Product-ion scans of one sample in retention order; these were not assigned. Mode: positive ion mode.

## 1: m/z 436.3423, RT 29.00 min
98.984[49];100.112[100];122.028[6];125.949[5];149.023[30];151.896[7];167.000[7];188.089[5];281.024[5];303.003[6]

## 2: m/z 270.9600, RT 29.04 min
97.993[7];141.094[7];158.154[100];159.157[16];251.044[7]

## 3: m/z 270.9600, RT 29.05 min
71.093[25];81.060[4];112.021[5];113.110[7];145.029[4];147.062[4];152.176[4];159.195[42];160.098[8];161.184[4];165.123[8];166.979[4];171.113[4];172.081[3];179.124[11];181.191[4];183.008[3];189.037[9];193.212[4];197.083[3];201.121[5];208.204[4];209.037[7];211.045[12];212.088[14];225.217[10];229.231[32];230.029[5];236.152[6];240.269[6];252.102[9];253.255[100];254.151[15];262.130[5]

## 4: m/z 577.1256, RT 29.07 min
123.034[7];135.060[9];137.058[9];221.017[51];239.242[15];246.309[7];249.143[8];267.257[11];281.093[22];325.263[7];337.309[7];341.372[17];355.142[45];364.091[7];393.317[7];415.143[22];417.469[11];432.673[8];445.268[13];447.385[13];456.112[11];457.438[18];479.432[9];489.129[39];501.217[8];503.420[11];514.163[20];517.381[41];519.187[14];531.453[16];533.358[7];541.558[11];542.301[8];558.588[33];559.482[100];560.475[43]

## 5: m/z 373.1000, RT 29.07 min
106.920[3];116.967[4];122.046[3];149.045[4];195.036[8];196.039[6];197.040[8];267.000[4];268.001[3];268.996[19];270.971[5];283.048[4];283.263[8];285.010[26];286.010[16];287.007[100];301.060[6];357.068[73]

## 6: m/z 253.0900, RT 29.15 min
109.096[3];121.101[4];123.087[6];137.057[4];141.146[5];151.200[9];153.179[5];155.096[6];157.177[3];168.979[8];175.117[6];177.087[3];179.232[5];183.171[4];191.164[5];193.042[24];195.016[67];197.254[9];211.054[82];217.221[13];225.170[9];235.147[100];236.101[4]

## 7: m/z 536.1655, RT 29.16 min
147.066[6];149.045[64];167.055[12];221.084[15];223.064[11];225.043[4];239.095[5];281.051[88];299.062[100];326.966[7];341.018[12];344.977[23];359.029[14];415.037[47]

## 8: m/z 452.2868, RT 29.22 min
123.105[4];295.187[6];389.237[20];392.160[5];394.220[3];407.251[100];408.176[3];416.457[5];417.444[4];434.265[47];435.359[22]

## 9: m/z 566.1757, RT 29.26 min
223.007[11];280.982[20];297.043[21];299.000[17];371.027[8];372.108[7];461.123[9];503.317[14];506.478[8];508.000[5];521.054[100];547.494[7];548.300[17];549.348[6]

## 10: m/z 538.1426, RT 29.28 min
147.066[7];149.045[97];150.043[10];151.042[22];167.056[18];184.073[13];221.084[19];223.064[16];225.048[6];239.094[7];241.092[5];281.051[69];282.052[32];283.048[82];299.062[82];300.062[34];301.059[100];304.904[11];322.916[12];328.966[10];343.016[18];344.977[10];345.978[6];346.975[28];359.030[12];360.029[6];360.839[7];361.027[22];415.035[11];416.035[15];417.036[83];419.853[46];453.856[6];478.865[34];479.866[9];505.108[7]

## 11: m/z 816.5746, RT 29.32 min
183.984[21];629.632[5];630.642[7];631.610[99];675.547[5];676.484[46];716.517[75];780.521[9];798.580[100];799.609[17];816.562[6]

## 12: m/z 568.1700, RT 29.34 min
223.121[18];249.222[5];282.262[8];283.168[9];297.188[8];299.111[18];300.074[4];301.089[5];383.465[7];427.416[9];437.380[4];447.240[9];463.110[21];469.233[5];470.380[4];478.142[4];480.441[3];481.272[6];483.296[8];487.440[6];490.244[4];491.280[5];492.486[6];504.964[16];505.579[57];507.665[5];508.456[10];510.443[14];520.593[6];521.975[15];523.220[100];524.059[12];533.567[4];549.400[11];550.389[55];551.523[16]

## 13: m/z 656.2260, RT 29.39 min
206.990[9];223.005[24];297.024[5];355.061[32];371.076[100];429.151[3];445.080[39];593.108[24]

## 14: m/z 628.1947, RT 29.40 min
203.181[3];207.076[6];222.983[19];240.979[3];269.204[6];312.218[3];341.274[100];342.297[24];355.072[11];371.019[53];388.881[4];445.141[24];546.535[5];564.490[3];565.428[8];582.618[5];583.506[5];593.087[27];609.545[6];610.497[17];611.284[8]

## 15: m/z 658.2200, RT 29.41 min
206.993[10];209.031[6];222.968[36];223.983[11];224.966[16];267.076[7];297.103[4];355.120[19];356.067[15];357.064[30];371.027[64];372.070[45];373.046[100];374.074[5];391.221[4];392.286[5];431.114[7];445.169[19];446.084[20];447.173[58];595.083[48];640.672[10];641.602[4]

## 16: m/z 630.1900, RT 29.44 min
177.011[16];207.066[12];217.205[12];223.077[28];225.022[18];285.146[15];289.345[14];295.196[14];299.193[14];317.220[14];341.338[39];342.290[25];343.257[18];345.339[34];354.776[23];355.944[13];371.045[46];372.195[39];373.176[56];377.286[20];395.352[17];420.188[29];446.426[19];447.114[27];489.582[19];549.300[15];567.401[31];569.637[12];570.712[15];572.408[19];573.376[51];574.465[20];595.126[89];611.766[48];612.446[68];613.402[100]

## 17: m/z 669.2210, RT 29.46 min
169.206[12];205.210[9];263.316[16];309.305[11];311.267[39];355.169[10];394.089[13];413.456[12];461.370[11];477.507[13];481.394[12];484.465[54];504.328[18];511.525[14];517.405[9];521.340[10];547.560[11];549.653[31];560.594[12];564.211[18];571.636[100];572.400[10];575.230[26];588.553[14];593.708[14];605.417[23];606.572[27];609.518[21];611.601[17];613.314[25];623.687[21];624.545[27];634.587[10];637.544[13];650.947[46];651.695[34]

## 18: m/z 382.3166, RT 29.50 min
95.088[4];103.076[100];114.970[4];116.967[7];311.293[6];323.226[7];344.895[4]

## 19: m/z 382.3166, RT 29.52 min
103.042[100];175.081[46];311.323[5];324.216[4];337.195[27];340.359[4];341.315[4];364.212[27];365.283[14]

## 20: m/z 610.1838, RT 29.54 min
149.045[15];167.055[3];221.084[30];225.043[3];239.095[12];266.999[5];281.051[15];285.010[29];299.062[17];344.978[5];355.070[100];400.985[10];415.037[9];418.996[6]

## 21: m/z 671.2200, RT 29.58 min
181.079[8];194.962[8];340.235[8];355.998[7];385.345[8];387.066[7];397.287[10];415.026[7];437.274[9];466.696[9];471.438[7];500.519[8];506.176[19];520.234[11];530.399[6];541.535[8];572.679[17];573.538[62];583.220[8];593.248[9];595.506[13];597.441[7];608.543[9];611.399[8];612.212[7];613.318[27];615.321[6];625.489[11];626.378[14];627.294[6];636.410[8];639.042[8];641.502[7];652.628[15];653.481[100];654.300[31]

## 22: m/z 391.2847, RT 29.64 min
85.106[15];99.115[4];113.039[53];141.062[12];148.941[100];166.932[17];233.037[38];247.098[5];261.079[61];279.108[94];289.125[17];307.204[3];373.293[7]

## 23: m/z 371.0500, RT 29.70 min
129.005[9];147.036[6];195.030[26];241.172[9];259.150[28];269.035[4];295.074[11];311.077[14];325.297[3];329.003[100];353.112[19];355.088[69]

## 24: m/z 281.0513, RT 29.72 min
105.034[7];111.073[3];123.120[8];151.166[3];155.203[6];165.107[4];191.210[3];209.142[4];221.129[12];223.133[7];239.184[3];245.213[19];253.256[4];263.259[100];264.214[4]

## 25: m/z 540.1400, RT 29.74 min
283.056[9];312.180[3];363.381[6];365.300[4];435.435[5];459.457[6];463.690[3];477.471[65];480.256[7];482.400[5];484.121[3];494.305[7];495.380[48];505.607[3];507.148[16];521.756[13];522.537[44];523.276[100]

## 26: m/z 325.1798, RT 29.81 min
324.230[2];324.268[1];324.327[1];324.988[13];325.048[1];325.081[1];325.106[1];325.180[100];325.248[1];325.273[1];325.315[1];325.345[1]

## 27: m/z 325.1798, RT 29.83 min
111.045[6];151.099[7];153.136[5];163.173[5];181.044[4];183.166[5];205.130[6];207.208[4];209.134[5];233.268[4];251.192[7];265.186[20];267.160[9];267.965[7];269.202[5];279.251[13];281.334[6];283.115[5];283.928[4];289.228[16];293.164[4];297.293[5];307.216[100];308.194[14]

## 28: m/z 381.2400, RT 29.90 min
123.139[3];125.142[4];137.132[4];165.042[4];221.121[7];223.121[7];249.201[5];251.251[6];253.233[4];265.155[3];267.207[3];270.337[3];281.282[6];307.243[7];317.317[6];321.186[21];323.222[12];325.237[26];335.366[9];336.306[10];337.327[29];338.215[7];345.331[7];349.270[5];353.314[43];363.299[100];364.320[12]

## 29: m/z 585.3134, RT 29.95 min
136.984[8];194.970[100];257.043[5];258.914[5];279.090[5];299.037[5];301.076[9];309.270[5];313.307[5];323.240[6];339.235[5];372.189[14];383.248[6];412.396[5];427.244[6];439.331[5];442.438[5];445.158[5];466.379[6];487.507[7];489.340[5];503.111[7];504.436[7];511.378[8];522.429[22];525.298[25];526.462[5];527.242[11];529.292[6];537.161[5];539.398[6];540.359[32];542.410[9];549.229[12];567.336[56];568.366[23]

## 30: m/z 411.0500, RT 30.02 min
217.018[100];329.243[20]

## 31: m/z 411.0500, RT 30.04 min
216.982[100];329.209[10];355.178[19];393.185[8]

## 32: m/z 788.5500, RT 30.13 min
184.010[15];603.579[100];647.577[4];770.585[24]

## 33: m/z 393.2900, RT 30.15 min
113.055[45];114.084[31];115.080[6];148.922[91];149.904[80];150.956[62];154.930[28];167.020[24];167.914[19];168.993[16];193.192[4];221.247[3];239.217[8];261.038[6];262.121[26];263.156[32];279.113[22];280.087[79];281.111[100];330.148[4];331.330[3];333.205[7];335.416[5];337.019[11];348.265[5];375.232[58];376.148[7];393.288[14]

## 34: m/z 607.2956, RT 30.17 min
216.937[14];323.173[17];413.240[100];589.542[3]

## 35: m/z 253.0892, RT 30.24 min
83.118[4];123.095[6];125.106[5];137.133[4];151.106[6];169.062[7];175.126[7];177.117[6];193.068[12];194.971[49];197.134[7];207.221[10];211.010[98];217.147[23];235.175[100];236.160[4]

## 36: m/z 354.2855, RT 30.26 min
103.062[100];175.066[67];266.942[10];309.284[4];336.365[9];337.229[32]

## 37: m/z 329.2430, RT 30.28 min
99.094[4];123.098[4];137.025[6];174.943[9];180.977[3];183.066[6];195.066[5];250.903[42];252.919[100];253.837[4];255.101[9];268.240[19];269.136[7];283.110[5];284.099[9];311.092[36];312.237[8]

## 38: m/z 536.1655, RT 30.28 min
147.066[7];149.045[72];167.055[12];221.084[13];223.063[10];225.043[8];239.095[7];281.051[79];299.062[100];326.966[10];341.018[8];344.976[37];359.029[14];415.037[17]

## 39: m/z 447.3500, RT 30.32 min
99.064[23];141.016[83];148.983[8];166.960[4];289.141[100];307.162[52];309.296[3];335.252[6];357.178[5];384.250[7];387.331[6];388.320[13];389.255[7];401.288[5];402.308[27];403.335[3];429.328[37];431.043[99];432.129[3]

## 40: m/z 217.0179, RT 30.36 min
73.087[5];107.101[3];111.052[15];116.947[3];117.978[4];121.053[6];129.104[5];133.113[6];135.087[7];155.192[32];157.131[100];157.904[19];158.992[6];161.043[16];171.182[9];173.084[62];173.894[9];175.181[29];175.979[100];185.141[5];199.073[49]

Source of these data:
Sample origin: Mus musculus
Acquired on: LTQ Orbitrap Velos
Time: 1 days
Material: lung
Method: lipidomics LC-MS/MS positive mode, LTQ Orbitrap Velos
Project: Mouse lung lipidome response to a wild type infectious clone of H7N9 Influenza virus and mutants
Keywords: omics, lipidomics, H7N9
